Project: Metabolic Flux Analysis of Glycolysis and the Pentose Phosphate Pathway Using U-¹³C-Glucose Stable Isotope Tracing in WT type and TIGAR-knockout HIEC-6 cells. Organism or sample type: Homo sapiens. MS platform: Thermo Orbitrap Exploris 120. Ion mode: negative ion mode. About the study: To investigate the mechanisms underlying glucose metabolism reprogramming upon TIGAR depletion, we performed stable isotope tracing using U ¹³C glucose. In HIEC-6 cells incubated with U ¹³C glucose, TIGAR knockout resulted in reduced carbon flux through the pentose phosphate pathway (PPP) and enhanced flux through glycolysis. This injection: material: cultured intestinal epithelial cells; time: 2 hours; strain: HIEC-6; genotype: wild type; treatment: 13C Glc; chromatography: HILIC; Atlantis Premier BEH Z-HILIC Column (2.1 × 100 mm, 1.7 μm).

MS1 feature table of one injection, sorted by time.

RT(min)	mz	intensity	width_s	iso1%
0.74	304.9791	3.3e5	18	-
0.75	117.9287	1.2e6	10	-
0.76	192.0489	9.7e5	7	-
0.76	171.1027	2.5e5	18	-
0.77	159.9392	6.0e5	9	-
0.77	163.8403	5.3e5	17	-
0.77	115.0765	2.3e5	3	-
0.78	141.0169	1.3e6	3	-
0.78	101.0608	3.8e5	3	-
0.79	154.9473	2.3e5	2	-
0.79	119.9470	2.6e5	6	-
0.81	146.9660	5.1e5	7	-
0.81	111.0200	3.6e5	1	-
0.82	158.9393	1.5e6	1	-
0.82	118.9269	2.9e5	3	-
0.83	182.0459	2.9e5	4	-
0.83	141.0169	1.2e6	1	-
0.83	111.0200	4.7e5	2	5
0.84	119.9470	2.9e5	3	-
0.84	118.9269	2.8e5	4	-
0.85	234.9758	9.3e5	5	-
0.85	371.0594	1.9e5	9	-
0.87	168.9894	9.2e5	4	-
0.87	186.8466	7.1e5	3	-
0.87	188.8437	4.2e5	3	-
0.87	213.8655	2.4e5	3	-
0.87	233.8585	7.1e5	2	3
0.87	174.8839	5.3e5	2	-
0.87	231.8614	3.9e5	1	-
0.87	168.9150	3.5e5	2	-
0.87	290.9123	2.9e5	2	-
0.87	142.9533	2.4e5	2	-
0.87	158.9011	2.2e5	2	-
0.87	236.8508	2.1e5	1	-
0.88	189.9075	3.4e5	2	-
0.88	236.8718	2.3e5	2	-
0.88	160.9358	4.9e5	1	-
0.89	159.9392	3.2e5	2	-
0.89	343.9816	2.9e5	2	12
0.89	73.0295	3.2e5	12	-
0.89	149.0608	1.9e5	6	-
0.90	142.0873	3.0e5	4	-
0.90	114.9341	4.7e5	4	-
0.91	194.9058	1.6e6	2	-
0.91	159.9392	4.9e5	1	-
0.91	142.9250	3.0e5	2	-
0.91	168.0666	6.6e5	1	-
0.91	118.9269	2.8e5	2	-
0.92	146.9660	4.6e5	7	-
0.92	142.0873	3.2e5	1	-
0.92	194.9058	1.5e6	2	-
0.92	80.9652	2.2e5	2	-
0.93	119.9470	3.1e5	10	-
0.94	168.9893	8.4e5	2	-
0.94	141.0169	1.2e6	1	-
0.94	117.9287	1.1e6	7	-
0.94	122.0612	2.7e5	3	-
0.94	249.9813	2.5e5	4	11
0.95	168.9894	8.0e5	2	-
0.95	159.9392	5.3e5	3	-
0.95	146.9660	5.0e5	3	-
0.95	114.9341	5.1e5	4	-
0.95	138.0561	2.2e5	5	16
0.96	166.0510	1.1e6	4	10
0.96	267.9919	5.5e5	4	8
0.96	118.9269	3.0e5	3	-
0.97	168.9894	8.5e5	2	-
0.97	158.9393	1.6e6	1	-
0.97	85.0043	2.2e5	4	-
0.98	141.0169	1.2e6	3	-
0.99	160.9355	1.4e6	41	-
0.99	142.9250	3.2e5	6	-
0.99	85.0043	1.9e5	2	-
1.00	235.9737	1.4e6	6	-
1.01	141.0169	1.3e6	3	-
1.01	114.9493	2.9e5	11	-
1.01	132.9002	2.1e5	6	-
1.02	234.9758	9.6e5	10	-
1.02	159.9392	5.7e5	6	-
1.02	146.9660	5.2e5	4	-
1.02	158.0823	3.7e5	8	12
1.03	165.8374	4.7e5	7	-
1.03	135.8950	4.2e5	2	-
1.03	168.9894	8.6e5	4	-
1.04	114.9341	5.3e5	4	-
1.04	194.9058	1.7e6	5	-
1.04	139.0764	3.4e5	1	-
1.05	375.0308	4.5e5	8	21
1.05	142.9250	3.4e5	10	-
1.05	184.0696	1.3e6	1	-
1.05	117.9287	1.0e6	9	-
1.06	168.9893	8.5e5	1	-
1.06	205.0481	3.2e5	1	-
1.07	194.9058	2.0e6	2	-
1.07	159.9392	4.8e5	2	-
1.07	168.0666	3.0e5	4	-
1.08	162.0772	2.5e5	4	-
1.08	283.9952	2.2e5	4	-
1.08	216.8538	1.2e6	3	-
1.08	168.9894	8.7e5	2	-
1.08	101.0608	5.4e5	2	-
1.08	185.0705	4.8e5	4	14
1.08	300.0050	3.2e5	5	-
1.08	316.8901	2.3e5	8	22
1.08	120.0316	2.0e5	8	-
1.08	202.0788	6.4e5	6	16
1.08	264.9810	4.6e5	4	13
1.08	283.9914	2.8e5	4	-
1.09	194.9058	1.8e6	1	-
1.09	389.1218	1.0e6	3	24
1.09	268.0439	9.0e5	4	10
1.09	287.0513	7.5e5	5	-
1.09	205.0482	5.6e5	4	13
1.09	411.1037	4.6e5	3	21
1.09	433.0857	3.7e5	3	18
1.09	275.9606	2.1e5	4	-
1.09	303.0253	1.9e5	4	-
1.09	322.9841	5.9e5	4	-
1.09	203.0866	3.7e5	5	-
1.09	217.8539	3.3e5	6	-
1.10	216.8538	1.4e6	2	-
1.10	265.0694	2.7e5	4	17
1.10	114.9493	3.2e5	9	-
1.10	263.0069	3.0e5	6	-
1.10	241.0249	2.7e5	5	-
1.10	132.9002	2.5e5	23	-
1.10	452.9742	1.9e5	6	-
1.11	235.9737	1.4e6	4	-
1.11	194.9058	2.1e6	8	-
1.11	101.0608	5.5e5	3	-
1.12	158.9393	1.8e6	1	-
1.12	168.9894	8.9e5	4	-
1.13	235.9736	1.4e6	1	-
1.13	159.9392	5.5e5	2	-
1.13	223.0284	1.9e6	48	-
1.13	114.9341	4.7e5	3	-
1.13	135.8948	4.4e5	27	-
1.14	235.9737	1.4e6	5	-
1.14	165.8373	3.3e5	2	-
1.15	141.0170	1.2e6	1	-
1.15	159.9392	5.2e5	3	-
1.15	85.0043	2.2e5	9	-
1.15	273.1708	2.1e5	20	-
1.17	139.0765	6.0e5	2	-
1.18	146.9660	5.1e5	2	-
1.18	134.0472	4.2e5	6	-
1.18	165.8373	3.8e5	2	-
1.20	117.9287	9.8e5	1	-
1.20	159.9392	5.1e5	3	-
1.20	85.0043	2.2e5	4	-
1.20	118.9269	2.5e5	4	-
1.21	154.9474	2.3e5	8	-
1.21	142.9250	2.9e5	23	-
1.22	141.0169	1.3e6	4	-
1.22	92.9280	1.9e5	10	-
1.23	114.9343	4.0e5	1	-
1.23	163.8403	3.5e5	3	-
1.23	135.0121	2.1e5	1	-
1.23	85.0043	2.0e5	3	-
1.23	114.9493	2.2e5	1	-
1.24	167.9317	2.4e5	2	-
1.24	82.9541	1.5e6	2	-
1.24	84.9512	4.7e5	2	-
1.25	114.9341	4.7e5	2	-
1.26	118.9269	2.4e5	2	-
1.26	168.9894	8.2e5	11	-
1.27	114.9343	3.9e5	3	-
1.27	163.8403	3.3e5	8	-
1.27	599.3203	1.1e6	37	32
1.27	146.9660	4.9e5	3	-
1.28	141.0169	1.4e6	7	-
1.28	159.9392	4.7e5	2	6
1.28	194.9058	1.6e6	5	-
1.30	85.0043	2.0e5	3	-
1.31	181.0506	2.4e5	5	-
1.32	117.9287	9.4e5	2	-
1.33	597.3046	3.6e5	27	32
1.33	165.8373	3.1e5	5	-
1.33	114.9493	2.7e5	7	-
1.33	159.9392	5.0e5	2	-
1.34	127.0513	3.2e5	1	-
1.35	226.8303	4.0e5	2	-
1.35	118.9269	2.3e5	2	-
1.35	126.9050	1.8e6	2	-
1.36	141.0169	1.3e6	2	-
1.36	117.9287	9.8e5	2	-
1.36	127.0513	4.3e5	1	-
1.36	199.0918	2.4e5	4	-
1.36	281.0360	2.2e5	3	-
1.36	139.0513	2.0e5	4	-
1.36	168.9894	8.1e5	11	-
1.36	85.0043	2.0e5	4	-
1.37	243.0622	1.4e6	4	11
1.37	279.0390	6.3e5	4	10
1.37	118.9269	2.7e5	2	-
1.38	235.9737	1.5e6	11	-
1.38	159.9392	5.0e5	2	-
1.38	200.0564	2.2e5	4	11
1.38	146.9660	5.3e5	7	-
1.38	114.9343	4.3e5	2	-
1.39	119.9470	3.7e5	11	-
1.39	114.9341	4.8e5	4	-
1.40	159.9392	4.5e5	3	-
1.40	112.0516	3.6e5	1	-
1.40	220.0088	2.2e5	3	-
1.40	234.9565	3.7e5	3	5
1.40	251.9699	2.3e5	4	-
1.40	321.0194	2.0e5	4	-
1.42	192.0666	5.0e5	2	-
1.43	194.9058	1.9e6	8	-
1.43	99.9258	2.4e5	8	-
1.43	154.9474	2.3e5	9	-
1.43	112.0517	1.2e6	4	5
1.44	121.0295	1.3e6	4	8
1.44	117.9287	1.2e6	9	-
1.44	192.0666	6.7e5	4	13
1.44	114.9493	2.9e5	8	-
1.44	118.9269	2.9e5	3	-
1.44	172.9579	1.9e5	8	-
1.44	114.9341	5.4e5	2	-
1.45	154.9474	2.6e5	5	-
1.45	141.0169	1.3e6	6	-
1.46	234.9758	1.1e6	15	-
1.46	114.9341	5.4e5	3	-
1.46	146.9659	3.4e5	1	-
1.47	110.9758	2.9e5	1	-
1.47	271.9404	2.3e5	61	-
1.47	85.0043	2.1e5	3	-
1.48	235.9737	1.7e6	5	1
1.48	83.0251	8.7e5	3	5
1.48	146.9660	4.9e5	3	-
1.49	158.9393	1.5e6	1	-
1.50	159.9392	4.8e5	4	-
1.50	163.8403	2.1e5	4	-
1.51	234.9758	1.2e6	5	-
1.51	114.9493	2.4e5	4	-
1.52	234.9915	3.7e5	3	-
1.53	154.9473	1.9e5	1	-
1.53	141.0169	1.5e6	4	-
1.53	114.9341	3.9e5	1	-
1.53	116.9725	2.7e5	20	-
1.53	121.0295	2.7e5	3	-
1.53	118.9269	2.3e5	3	-
1.54	235.9737	1.9e6	6	-
1.54	209.0455	7.2e5	4	13
1.54	159.9392	4.5e5	2	-
1.55	85.0043	2.2e5	1	-
1.55	159.9392	4.3e5	2	-
1.55	114.9341	3.8e5	2	-
1.55	118.9269	2.5e5	1	-
1.56	208.1190	4.0e5	3	-
1.56	143.9914	1.9e5	8	-
1.56	144.8663	2.1e5	1	-
1.57	190.8593	3.1e5	1	-
1.57	146.8634	2.5e5	1	-
1.57	192.8563	2.2e5	1	-
1.57	161.9136	9.3e5	1	-
1.57	125.8924	3.8e5	2	-
1.58	235.8438	3.8e5	4	-
1.59	371.8612	4.2e5	3	-
1.59	73.0295	3.3e5	44	-
1.59	245.8859	2.6e5	1	-
1.59	688.7792	2.0e5	2	-
1.59	161.9136	2.0e6	3	-
1.59	249.8919	1.9e6	3	-
1.59	231.9436	1.1e6	3	-
1.59	246.9014	1.1e6	3	-
1.59	201.9061	9.0e5	4	-
1.59	672.8053	3.5e5	3	-
1.59	626.7940	2.9e5	3	-
1.59	642.7678	2.6e5	3	-
1.59	162.9138	2.2e5	3	-
1.60	203.0866	1.6e6	3	-
1.60	225.9266	1.5e6	3	-
1.60	401.8986	1.2e6	3	-
1.60	247.8984	1.0e6	3	-
1.60	486.8763	7.7e5	3	-
1.60	587.8278	5.7e5	2	-
1.60	246.8916	5.1e5	2	-
1.60	502.8502	4.7e5	3	-
1.60	417.8726	4.0e5	3	-
1.60	603.8020	2.1e5	3	-
1.60	241.9227	2.0e5	4	-
1.60	557.7904	2.0e5	3	-
1.60	571.8539	7.7e5	3	-
1.60	201.0709	6.2e5	2	-
1.60	115.9207	5.6e5	3	-
1.60	316.9212	5.4e5	3	-
1.60	656.8315	5.4e5	2	-
1.60	757.7828	2.9e5	3	-
1.60	741.8094	2.4e5	2	-
1.60	518.8243	2.0e5	2	-
1.61	116.9287	1.8e6	2	-
1.61	334.9780	1.1e6	3	7
1.61	541.8165	3.1e5	3	-
1.61	456.8389	3.3e5	3	-
1.61	240.9249	2.4e5	4	-
1.62	168.9894	9.4e5	4	-
1.62	120.0316	2.8e5	8	-
1.62	335.9758	4.3e5	2	-
1.63	173.8824	6.3e5	2	-
1.63	85.0043	2.2e5	2	-
1.63	217.8782	1.2e6	2	-
1.63	216.8804	4.3e5	2	-
1.63	125.8924	4.3e5	2	-
1.63	219.8752	4.3e5	2	-
1.63	158.0823	2.5e5	5	-
1.63	308.9569	1.9e5	2	-
1.64	168.9894	7.1e5	3	-
1.64	144.8664	3.6e5	1	-
1.64	190.8592	3.4e5	2	-
1.64	191.9838	2.7e5	67	-
1.64	192.8563	2.4e5	2	-
1.64	159.9392	2.8e5	1	-
1.64	143.9914	1.9e5	2	-
1.64	136.8917	6.4e5	9	-
1.64	114.9341	2.6e5	2	-
1.64	135.8948	2.3e5	4	-
1.65	234.9758	1.3e6	7	-
1.65	281.9379	2.8e5	3	10
1.65	158.0823	3.1e5	4	-
1.66	119.9470	3.0e5	13	-
1.66	235.0700	2.0e5	3	-
1.66	159.9392	3.6e5	2	-
1.67	117.9287	6.9e5	2	-
1.67	85.0295	2.9e5	2	-
1.68	114.9341	3.1e5	4	-
1.68	154.9474	2.0e5	16	-
1.69	85.0295	4.2e5	2	-
1.69	129.0194	3.2e5	4	6
1.69	141.0169	1.6e6	4	-
1.69	118.9269	1.9e5	8	-
1.70	190.0543	1.9e5	4	8
1.70	117.9287	7.2e5	5	-
1.71	141.0169	1.7e6	2	-
1.71	146.9660	4.9e5	2	-
1.71	114.9341	3.3e5	2	-
1.71	143.9914	2.4e5	2	-
1.73	194.9058	1.5e6	9	-
1.73	178.0510	6.1e5	4	-
1.73	159.9392	4.0e5	6	-
1.73	232.0761	2.8e5	4	9
1.73	271.9404	2.2e5	28	-
1.73	195.9058	2.3e5	34	-
1.74	211.9292	2.0e5	10	-
1.74	234.9758	1.7e6	6	-
1.75	191.9838	2.6e5	3	-
1.75	151.0261	3.3e5	1	-
1.76	170.8332	2.1e5	9	-
1.78	141.0169	1.8e6	4	-
1.78	217.0030	6.8e5	10	-
1.78	117.9287	6.3e5	1	-
1.78	168.9894	5.6e5	3	-
1.78	143.9914	2.8e5	5	-
1.79	191.9838	3.0e5	1	-
1.80	229.9299	2.2e5	29	-
1.81	250.9514	5.3e5	3	-
1.81	146.9660	4.8e5	5	-
1.81	114.9341	2.9e5	2	-
1.82	117.9287	6.3e5	2	-
1.82	168.9894	5.8e5	2	-
1.82	143.9914	2.7e5	1	-
1.82	141.0169	1.7e6	2	-
1.82	217.0030	7.7e5	3	-
1.82	142.9250	2.6e5	11	-
1.83	85.0043	2.9e5	17	-
1.83	163.0183	5.3e5	4	7
1.83	136.0074	4.6e5	3	6
1.84	117.9287	5.9e5	4	-
1.84	159.9392	4.6e5	4	-
1.84	191.9838	3.3e5	2	-
1.84	146.9660	5.0e5	2	-
1.85	168.9894	5.5e5	5	-
1.86	186.1136	5.0e5	4	10
1.87	114.9493	2.5e5	16	-
1.87	142.9249	3.9e5	3	-
1.87	191.9838	3.3e5	3	-
1.87	143.9914	2.7e5	3	-
1.89	170.8332	3.6e5	7	-
1.89	119.9470	2.4e5	6	-
1.89	117.9287	5.2e5	1	-
1.89	146.9660	4.8e5	2	-
1.89	142.9249	4.4e5	1	-
1.89	143.9914	2.9e5	2	-
1.90	168.8362	2.7e5	9	-
1.90	211.9292	2.2e5	19	-
1.90	305.0231	2.0e5	28	-
1.92	141.0169	2.0e6	6	-
1.92	146.9660	4.7e5	2	-
1.92	117.9287	4.9e5	6	-
1.93	201.0255	5.7e5	41	-
1.93	191.9838	3.7e5	2	7
1.94	168.9894	5.1e5	4	-
1.95	85.0043	2.9e5	5	-
1.95	143.9914	2.7e5	3	-
1.96	267.0735	1.0e6	4	11
1.96	217.0030	9.2e5	9	-
1.96	191.9838	3.7e5	2	-
1.96	161.9359	2.6e5	1	-
1.97	168.8362	2.7e5	2	-
